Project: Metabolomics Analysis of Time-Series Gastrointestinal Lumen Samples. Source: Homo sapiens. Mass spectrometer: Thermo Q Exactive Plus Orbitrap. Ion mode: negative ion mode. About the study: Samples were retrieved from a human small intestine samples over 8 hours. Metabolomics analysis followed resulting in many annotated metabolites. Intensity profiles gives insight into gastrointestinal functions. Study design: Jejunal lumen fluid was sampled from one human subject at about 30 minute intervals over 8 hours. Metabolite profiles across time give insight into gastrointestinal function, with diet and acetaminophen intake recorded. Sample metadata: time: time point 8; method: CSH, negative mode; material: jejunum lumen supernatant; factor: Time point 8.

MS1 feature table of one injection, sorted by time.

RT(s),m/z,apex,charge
167,212.0583,5.8e5,-
167,174.9522,5.8e5,-
167,176.9478,4.6e5,-
167,212.0548,2.8e5,-
167,173.9559,2.1e5,-
167,198.0579,1.9e5,-
167,208.9333,3.6e5,-
167,525.3771,3.5e5,-
167,381.2264,2.4e5,-
167,455.2119,2.0e5,-
167,212.0890,5.7e5,-
167,212.0923,3.3e5,-
167,157.1217,3.1e5,-
167,364.2534,3.1e5,-
167,184.0420,2.7e5,-
167,413.2891,2.6e5,-
167,613.5217,2.2e5,-
167,298.1286,1.9e5,-
167,156.9417,1.7e5,-
167,171.1011,1.3e5,-
168,212.0641,1.2e6,-
168,377.2716,1.2e6,-
168,463.3266,7.9e5,-
168,126.9996,4.5e5,-
168,234.9744,3.3e5,-
168,143.1060,2.2e5,-
168,358.9440,2.0e5,-
168,325.1831,3.6e5,-
169,331.2662,1.2e6,-
169,612.5272,4.6e5,-
169,281.1619,4.7e5,-
170,304.2110,1.1e6,-
170,611.5234,1.3e6,-
170,156.3849,5.7e5,-
171,214.0803,1.3e6,-
171,254.9598,7.6e5,-
171,314.9265,5.1e5,-
171,213.0726,1.1e6,-
171,337.2346,7.2e5,-
171,601.5209,6.9e5,-
172,295.2630,8.1e5,-
172,365.2350,1.1e6,-
172,293.1747,6.7e5,-
172,378.2742,4.3e5,-
173,363.2503,1.1e6,-
173,139.0054,7.1e5,-
173,379.2306,6.5e5,-
173,367.2307,6.4e5,-
173,491.3567,2.5e5,-
173,377.2352,5.7e5,-
173,413.2892,3.2e5,-
173,135.0342,2.7e5,-
174,157.1218,1.3e6,-
174,137.0258,2.1e5,-
174,281.2292,1.9e5,-
174,148.1115,1.4e5,-
174,281.3348,1.5e5,-
174,280.2351,1.7e5,-
174,308.2665,1.3e5,-
175,212.0144,1.0e6,-
175,505.3340,2.4e5,-
175,292.8903,2.3e5,-
175,142.9773,1.8e5,-
175,212.0515,1.7e5,-
175,281.3309,1.2e5,-
175,212.9265,2.9e5,-
175,211.2261,2.0e5,-
175,262.0199,1.5e5,-
176,173.9560,3.3e5,1
176,409.2432,1.2e5,-
176,176.9478,3.8e5,-
176,605.4042,1.9e5,-
176,439.2819,1.5e5,-
177,455.2121,1.9e5,-
177,449.2926,1.5e5,-
177,374.8931,1.8e5,-
177,116.9269,1.7e5,-
178,174.9522,7.9e5,-
178,155.0001,2.9e5,-
178,220.0188,1.7e5,-
178,116.9708,1.3e5,-
179,208.9334,9.1e5,-
179,156.9417,2.7e5,-
179,212.0958,2.4e5,-
179,335.0761,2.2e5,-
179,137.0258,3.2e5,-
179,288.9077,2.2e5,-
179,155.9454,2.2e5,-
179,505.3343,2.1e5,-
179,310.9009,2.1e5,-
179,445.2197,1.9e5,-
179,364.2538,1.6e5,-
179,213.1350,1.5e5,-
179,212.1286,1.3e6,-
179,212.0142,1.1e6,-
179,286.9108,4.4e5,-
179,215.0032,3.2e5,-
179,234.9197,2.7e5,-
179,233.9228,1.8e5,-
180,210.9303,4.9e5,-
180,353.2218,2.1e5,-
180,441.3204,1.4e5,-
180,218.0051,1.4e5,-
180,445.2531,1.3e5,-
181,469.2277,5.0e5,1
181,232.9781,2.9e5,-
181,292.9447,1.5e5,-
181,391.2501,1.2e6,1
181,627.5368,4.7e5,1
181,469.2641,2.9e5,-
181,198.0580,2.3e5,-
181,459.2688,2.3e5,-
181,613.5204,1.7e5,-
181,480.3131,1.4e5,-
182,393.2941,2.7e5,-
182,135.0343,2.4e5,-
182,211.2257,2.1e5,-
182,643.4518,1.8e5,-
182,171.1375,1.7e5,-
182,281.2292,1.7e5,-
182,336.9086,1.3e5,-
182,297.2786,1.3e5,-
182,234.9744,3.9e5,-
182,171.1011,2.2e5,-
182,166.0314,2.0e5,-
183,355.3205,9.4e5,1
183,358.1500,6.1e5,-
183,491.3577,5.5e5,1
183,184.0420,3.9e5,-
183,244.0635,3.8e5,-
183,414.8862,2.6e5,-
183,599.5232,2.5e5,-
183,304.2096,2.1e5,-
183,223.0187,2.1e5,-
183,625.5392,1.2e6,1
183,386.2897,8.3e5,1
183,464.3286,4.8e5,-
183,695.5619,4.1e5,1
183,419.3181,3.6e5,-
183,212.0548,3.6e5,-
183,344.1341,2.9e5,-
183,396.9289,2.5e5,-
183,293.1746,6.0e5,1
183,393.2828,3.4e5,-
183,369.2994,2.9e5,-
183,298.1289,2.1e5,-
183,304.2123,1.9e5,-
184,449.3104,5.1e5,-
184,316.1030,1.9e5,-
184,311.1675,2.5e5,-
185,334.1054,1.2e5,-
185,443.2997,5.9e5,1
185,508.3388,3.5e5,-
185,874.6022,3.1e5,-
186,173.9560,3.2e5,-
186,205.1583,3.2e5,-
186,455.2122,1.7e5,-
186,292.9448,1.7e5,-
186,213.0216,1.5e5,-
186,226.0895,1.3e5,-
186,209.9332,1.2e5,-
187,232.9234,1.1e6,-
187,469.2640,3.8e5,1
187,394.2612,2.6e5,-
187,262.0199,1.8e5,-
187,409.2432,1.8e5,-
187,212.0502,1.5e5,-
187,148.1115,1.3e5,-
187,212.0890,6.2e5,-
187,945.4844,3.4e5,1
187,215.0033,2.9e5,-
187,234.9196,2.8e5,-
187,310.9008,2.5e5,-
187,143.1061,1.9e5,-
187,374.8931,1.3e5,-
187,212.0145,1.2e6,-
187,923.5033,1.1e6,1
187,208.9334,1.0e6,-
187,210.9303,4.8e5,-
187,445.2198,3.5e5,1
187,232.9781,2.6e5,-
187,335.0760,2.1e5,-
187,233.9229,1.8e5,-
187,465.2969,1.8e5,-
187,159.9740,1.3e5,-
188,286.9108,5.2e5,-
188,288.9076,3.0e5,-
188,292.8903,2.5e5,-
188,212.9264,2.5e5,-
188,758.5010,2.5e5,1
188,155.9453,2.2e5,-
188,383.3516,1.6e5,-
189,202.9858,2.5e5,-
189,156.9957,1.2e5,-
189,381.2272,1.0e6,1
189,405.2765,7.3e5,1
189,126.9996,5.3e5,-
189,156.9418,2.2e5,-
189,163.1113,2.0e5,-
189,493.3342,1.7e5,-
